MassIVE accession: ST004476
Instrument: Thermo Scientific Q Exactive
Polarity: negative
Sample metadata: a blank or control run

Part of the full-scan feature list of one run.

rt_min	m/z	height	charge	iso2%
2.85	380.032	9.9e4	-	-
2.85	213.077	9.0e4	-	-
2.85	133.077	8.5e4	-	-
2.85	319.140	7.6e4	-	-
2.85	195.905	6.2e4	-	-
2.85	339.199	6.0e4	-	-
2.85	110.025	5.6e4	-	-
2.85	217.108	5.1e4	-	-
2.85	168.033	4.6e4	-	-
2.85	421.334	3.7e4	-	-
2.85	149.035	2.8e4	-	-
2.85	331.276	2.4e4	-	-
2.85	97.066	1.7e5	-	-
2.85	96.960	1.6e5	-	-
2.85	338.012	1.5e5	-	-
2.85	189.140	1.1e5	-	-
2.85	199.097	1.0e5	-	-
2.85	241.108	9.5e4	-	-
2.85	172.098	9.1e4	-	-
2.85	308.002	7.0e4	-	-
2.85	123.989	6.3e4	-	-
2.85	228.045	5.8e4	-	-
2.85	301.144	5.8e4	-	-
2.85	169.050	5.3e4	-	-
2.85	303.144	5.0e4	-	-
2.85	265.181	4.8e4	-	-
2.86	175.124	1.6e5	-	-
2.86	116.080	1.3e5	-	-
2.86	277.202	1.0e5	-	-
2.86	346.046	9.7e4	-	-
2.86	221.129	8.1e4	-	-
2.86	124.984	6.8e4	-	-
2.86	305.160	6.7e4	-	-
2.86	134.025	6.6e4	-	-
2.86	164.035	6.4e4	-	-
2.86	158.956	5.6e4	-	-
2.86	143.035	5.3e4	-	-
2.86	189.077	5.1e4	-	-
2.86	119.008	4.9e4	-	-
2.86	379.197	4.8e4	-	-
2.86	189.113	3.2e4	-	-
2.86	197.020	2.7e4	-	-
2.86	363.203	1.4e5	-	-
2.86	200.050	1.3e5	-	-
2.86	157.050	1.2e5	-	-
2.86	390.546	9.7e4	-	-
2.86	309.101	8.0e4	-	-
2.86	236.953	7.7e4	-	-
2.86	333.155	6.2e4	-	-
2.87	102.064	9.0e4	-	-
2.87	339.145	8.0e4	-	-
2.87	256.086	7.9e4	-	-
2.87	329.233	6.5e4	-	-
2.87	326.996	5.5e4	-	-
2.87	141.056	5.5e4	-	-
2.87	283.108	5.4e4	-	-
2.87	139.015	4.8e4	-	-
2.87	136.999	4.7e4	-	-
2.87	125.024	4.6e4	-	-
2.88	485.092	8.2e4	-	-
2.88	319.027	8.2e4	-	-
2.88	343.212	7.7e4	-	-
2.88	126.056	7.6e4	-	-
2.88	514.283	7.5e4	-	-
2.88	283.050	7.4e4	-	-
2.88	248.035	7.2e4	-	-
2.88	74.033	6.8e4	-	-
2.88	173.004	6.5e4	-	-
2.88	287.063	5.9e4	-	-
2.88	95.011	5.5e4	-	-
2.88	271.118	4.9e4	-	-
2.88	163.040	4.2e4	-	-
2.88	121.944	9.4e4	-	-
2.88	260.044	7.6e4	-	-
2.88	285.207	7.0e4	-	-
2.88	84.020	6.5e4	-	-
2.88	180.078	6.4e4	-	-
2.88	317.160	6.4e4	-	-
2.88	130.957	5.8e4	-	-
2.88	228.160	5.8e4	-	-
2.88	107.017	5.6e4	-	-
2.88	273.134	5.1e4	-	-
2.88	116.072	4.9e4	-	-
2.88	203.129	4.8e4	-	-
2.88	155.082	4.1e4	-	-
2.88	145.041	3.8e4	-	-
2.89	245.139	1.5e5	-	-
2.89	135.895	1.4e5	-	-
2.89	250.981	1.2e5	-	-
2.89	258.055	1.2e5	-	-
2.89	142.051	1.1e5	-	-
2.89	303.013	1.1e5	-	-
2.89	76.959	8.0e4	-	-
2.89	273.066	6.5e4	-	-
2.89	229.144	6.3e4	-	-
2.89	257.176	6.2e4	-	-
2.89	287.150	5.5e4	-	-
2.89	88.048	5.3e4	-	-
2.89	295.085	4.9e4	-	-
2.89	301.051	4.6e4	-	-
2.89	231.124	4.5e4	-	-
2.89	215.129	4.5e4	-	-
2.89	124.003	3.8e4	-	-
2.89	257.139	3.7e4	-	-
2.89	177.092	3.0e4	-	-
2.89	315.181	8.5e4	-	-
2.89	173.118	8.3e4	-	-
2.89	214.029	6.3e4	-	-
2.89	255.141	5.7e4	-	-
2.89	301.165	5.4e4	-	-
2.89	186.077	5.1e4	-	-
2.89	385.208	5.1e4	-	-
2.89	235.181	5.0e4	-	-
2.89	205.054	4.4e4	-	-
2.89	222.150	4.2e4	-	-
2.89	321.051	4.1e4	-	-
2.89	208.082	3.3e4	-	-
2.89	271.191	3.1e4	-	-
2.90	147.012	1.5e5	-	-
2.90	74.962	1.4e5	-	-
2.90	122.022	1.3e5	-	-
2.90	375.181	1.2e5	-	-
2.90	118.952	8.4e4	-	-
2.90	112.040	7.2e4	-	-
2.90	197.093	4.2e4	-	-
2.90	127.051	3.7e4	-	-
2.90	108.046	3.7e4	-	-
2.90	91.022	3.4e4	-	-
2.90	210.931	1.1e5	-	-
2.90	243.160	8.4e4	-	-
2.90	94.951	7.1e4	-	-
2.90	115.004	5.7e4	-	-
2.90	132.900	5.0e4	-	-
2.90	158.082	4.5e4	-	-
2.90	152.002	3.1e4	-	-
2.90	125.097	3.1e4	-	-
2.90	209.934	3.1e4	-	-
2.91	234.976	9.7e4	-	-
2.91	132.868	4.5e4	-	-
2.91	207.069	4.4e4	-	-
2.91	297.134	4.4e4	-	-
2.91	154.940	3.1e4	-	-
2.91	194.940	4.9e4	-	-
2.91	242.007	4.1e4	-	-
2.92	149.001	1.5e5	-	-
2.92	239.032	9.7e4	-	-
2.92	195.906	4.2e4	-	-
2.92	252.978	4.1e4	-	-
2.92	402.358	3.8e4	-	-
2.92	232.082	3.7e4	-	-
2.92	116.025	3.0e4	-	-
2.92	239.129	3.0e4	-	-
2.92	181.014	2.7e4	-	-
2.93	111.009	6.9e4	-	-
2.94	95.010	6.9e4	-	-
2.94	103.004	5.5e4	-	-
2.94	278.056	3.5e4	-	-
2.94	417.041	3.2e4	-	-
2.95	190.072	4.4e4	-	-
2.95	169.062	3.9e4	-	-
2.95	119.077	3.4e4	-	-
2.95	146.046	2.6e4	-	-
2.95	121.039	4.5e4	-	-
2.95	126.019	2.9e4	-	-
2.95	113.989	2.7e4	-	-
2.95	213.015	2.6e4	-	-
2.96	254.961	4.7e4	-	-
2.96	417.054	3.9e4	-	-
2.97	199.061	2.9e4	-	-
2.97	188.965	2.6e4	-	-
2.97	135.051	1.1e5	-	-
2.97	207.945	1.1e5	-	-
2.97	143.991	6.6e4	-	-
2.97	278.000	6.5e4	-	-
2.97	124.004	3.6e4	-	-
2.97	165.055	2.7e4	-	-
2.98	232.979	9.0e4	-	-
2.98	300.904	2.9e4	-	-
2.98	137.027	4.8e4	-	-
2.98	376.906	3.8e4	-	-
2.98	155.064	3.3e4	-	-
2.98	247.937	3.2e4	-	-
2.98	147.020	2.7e4	-	-
2.99	173.957	7.5e4	-	-
2.99	174.954	5.4e4	-	-
2.99	183.984	5.0e4	-	-
2.99	220.944	3.2e4	-	-
3.00	201.025	8.7e4	-	-
3.00	286.916	2.8e4	-	-
3.00	310.935	7.0e4	-	-
3.00	334.896	6.5e4	-	-
3.00	120.949	2.5e4	-	-
3.00	125.024	2.5e4	-	-
3.00	115.997	2.5e4	-	-
3.01	222.937	7.7e4	-	-
3.01	143.021	7.5e4	-	-
3.01	117.004	6.3e4	-	-
3.01	102.056	4.6e4	-	-
3.01	270.942	1.6e5	-	-
3.01	389.039	8.5e4	-	-
3.01	417.043	4.4e4	-	-
3.01	148.052	3.3e4	-	-
3.01	159.015	3.0e4	-	-
3.01	140.986	2.8e4	-	-
3.01	255.102	2.7e4	-	-
3.02	223.020	9.0e4	-	-
3.02	126.019	3.1e4	-	-
3.02	224.028	2.4e4	-	-
3.02	288.887	2.4e4	-	-
3.02	124.004	4.2e4	-	-
3.02	396.277	3.2e4	-	-
3.02	300.904	2.9e4	-	-
3.03	221.030	4.3e4	-	-
3.03	313.910	3.6e4	-	-
3.03	151.051	3.1e4	-	-
3.03	328.901	3.1e4	-	-
3.03	97.066	3.1e4	-	-
3.04	232.924	6.1e4	-	-
3.04	262.929	5.1e4	-	-
3.04	283.079	2.7e4	-	-
3.05	227.005	5.9e4	-	-
3.05	417.591	4.3e4	-	-
3.05	220.918	2.8e4	-	-
3.05	278.056	2.4e4	-	-
3.05	125.097	2.7e4	-	-
3.05	137.892	2.6e4	-	-
3.06	117.004	5.7e4	-	-
3.06	140.964	5.5e4	-	-
3.06	178.934	2.9e4	-	-
3.06	315.254	2.8e4	-	-
3.06	167.983	2.6e4	-	-
3.06	148.040	2.2e4	-	-
3.06	389.533	7.9e4	-	-
3.06	272.922	7.8e4	-	-
3.06	217.003	6.9e4	-	-
3.06	286.974	5.9e4	-	-
3.06	352.945	4.1e4	-	-
3.06	289.948	2.9e4	-	-
3.06	224.916	2.9e4	-	-
3.07	246.981	9.1e4	-	-
3.07	178.072	5.7e4	-	-
3.07	174.992	3.1e4	-	-
3.07	440.885	3.0e4	-	-
3.07	113.989	2.8e4	-	-
3.07	158.046	2.4e4	-	-
3.07	197.994	2.2e4	-	-
3.07	268.924	4.3e4	-	-
3.07	86.997	2.8e4	-	-
3.08	189.077	3.0e4	-	-
3.09	244.905	6.3e4	-	-
3.09	310.878	3.8e4	-	-
3.09	400.867	3.8e4	-	-
3.09	147.020	2.2e4	-	-
3.10	294.903	1.5e5	-	-
3.10	158.962	4.3e4	-	-
3.10	169.123	2.7e4	-	-
3.11	115.004	1.3e5	-	-
3.11	178.062	3.9e4	-	-
3.11	126.019	2.3e4	-	-
3.11	150.067	3.8e4	-	-
3.11	218.976	2.9e4	-	-
3.11	315.254	2.6e4	-	-
3.11	334.922	2.5e4	-	-
3.12	356.904	4.8e4	-	-
3.12	124.004	3.9e4	-	-
3.12	125.061	2.4e4	-	-
3.12	206.950	9.4e4	-	-
3.12	139.023	3.0e4	-	-
3.13	129.031	3.6e4	-	-
3.13	188.033	2.6e4	-	-
3.14	117.004	5.9e4	-	-
3.14	221.067	5.2e4	-	-
3.14	88.015	4.9e4	-	-
3.14	250.940	4.1e4	-	-
3.14	100.010	2.7e4	-	-
3.14	118.975	2.6e4	-	-
3.14	97.004	2.3e4	-	-
3.15	136.052	4.0e4	-	-
3.15	119.061	2.8e4	-	-
3.15	169.062	2.9e4	-	-
3.15	137.010	2.5e4	-	-
3.15	136.026	2.3e4	-	-
3.16	88.040	2.2e4	-	-
3.17	100.040	4.9e4	-	-
3.17	180.030	2.3e4	-	-
3.18	129.019	5.5e4	-	-
3.18	417.601	3.6e4	-	-
3.18	162.020	2.9e4	-	-
3.18	234.158	2.4e4	-	-
3.18	186.973	3.6e4	-	-
3.18	161.035	2.5e4	-	-
3.18	224.028	2.3e4	-	-
3.19	414.200	3.1e4	-	-
3.19	255.101	2.5e4	-	-
3.19	245.139	2.2e4	-	-
3.19	124.004	3.9e4	-	-
3.19	151.051	3.0e4	-	-
3.19	126.019	2.8e4	-	-
3.19	146.046	2.4e4	-	-
3.20	109.996	4.9e4	-	-
3.20	258.921	3.6e4	-	-
3.20	76.012	3.2e4	-	-
3.20	158.082	2.5e4	-	-
3.20	115.997	3.6e4	-	-
3.21	120.017	1.5e5	-	-
3.21	90.986	3.7e4	-	-
3.21	180.067	3.2e4	-	-
3.21	123.012	3.0e4	-	-
3.21	158.046	2.6e4	-	-
3.21	229.144	2.5e4	-	-
3.21	259.118	2.4e4	-	-
3.21	231.087	2.1e4	-	-
3.21	200.023	3.3e4	-	-
3.21	188.033	2.1e4	-	-
3.22	110.993	3.2e4	-	-
3.23	139.015	3.3e4	-	-
3.23	160.949	2.2e4	-	-
3.24	71.011	8.7e4	-	-
3.24	123.902	5.9e4	-	-
3.24	114.936	3.8e4	-	-
3.24	113.989	2.6e4	-	-
3.24	163.025	2.5e4	-	-
3.24	331.875	2.1e4	-	-
3.24	94.951	6.4e4	-	-
3.24	173.025	4.4e4	-	-
3.24	224.934	2.8e4	-	-
3.24	133.066	2.3e4	-	-
3.25	156.965	1.0e5	-	-
3.25	194.082	2.5e4	-	-
3.25	223.002	2.4e4	-	-
3.25	163.040	2.9e4	-	-
3.25	136.015	2.4e4	-	-
3.25	99.022	2.2e4	-	-
3.26	389.542	6.1e4	-	-
3.26	126.020	3.1e4	-	-
3.26	213.077	2.6e4	-	-
3.26	245.103	2.4e4	-	-
3.27	95.010	6.5e4	-	-
3.27	273.917	4.7e4	-	-
3.27	328.901	3.3e4	-	-
3.27	148.989	4.2e4	-	-
3.27	297.134	3.4e4	-	-
3.27	242.007	2.9e4	-	-
3.28	158.970	3.7e4	-	-
3.28	117.004	5.8e4	-	-
3.29	176.976	1.4e5	-	-
3.29	231.124	2.3e4	-	-
3.29	201.020	5.3e4	-	-
3.29	248.034	2.9e4	-	-
3.29	376.906	2.6e4	-	-
3.30	138.067	4.0e4	-	-
3.30	265.903	4.0e4	-	-
3.30	77.969	2.8e4	-	-
3.30	234.158	2.4e4	-	-
3.31	385.208	3.6e4	-	-
3.31	148.040	2.5e4	-	-
3.31	389.533	4.7e4	-	-
3.31	74.024	4.3e4	-	-
3.31	124.004	3.5e4	-	-
3.31	289.948	2.8e4	-	-
3.31	224.934	2.5e4	-	-
3.32	167.020	2.7e4	-	-
3.32	156.912	2.4e4	-	-
3.33	125.097	2.8e4	-	-
3.33	178.934	2.3e4	-	-
3.33	147.020	2.3e4	-	-
3.33	245.103	2.2e4	-	-
3.34	177.040	2.7e4	-	-
3.34	220.918	2.3e4	-	-
3.34	227.908	2.3e4	-	-
3.34	140.986	2.3e4	-	-
3.34	198.892	8.2e4	-	-
3.34	262.872	3.4e4	-	-
3.34	130.095	3.1e4	-	-
3.35	169.062	2.9e4	-	-
3.35	269.212	2.9e4	-	-
3.35	96.922	2.5e4	-	-
3.35	138.067	2.5e4	-	-
3.35	140.934	4.0e4	-	-
3.36	116.973	1.5e5	-	-
3.36	154.994	6.9e4	-	-
3.36	120.949	3.1e4	-	-
3.36	158.989	3.7e4	-	-
3.36	179.011	2.4e4	-	-
3.36	160.015	2.2e4	-	-
3.36	125.950	2.2e4	-	-
3.37	225.911	7.0e4	-	-
3.37	200.889	6.1e4	-	-
3.37	88.977	4.4e4	-	-
3.38	95.011	4.3e4	-	-
3.38	141.072	3.8e4	-	-
3.38	220.944	2.4e4	-	-
3.38	86.997	2.2e4	-	-
3.38	220.918	2.3e4	-	-
3.39	97.066	2.4e4	-	-
3.39	139.023	3.4e4	-	-
3.39	288.887	2.8e4	-	-
3.39	169.123	2.4e4	-	-
3.39	163.113	2.2e4	-	-
3.39	158.082	2.2e4	-	-
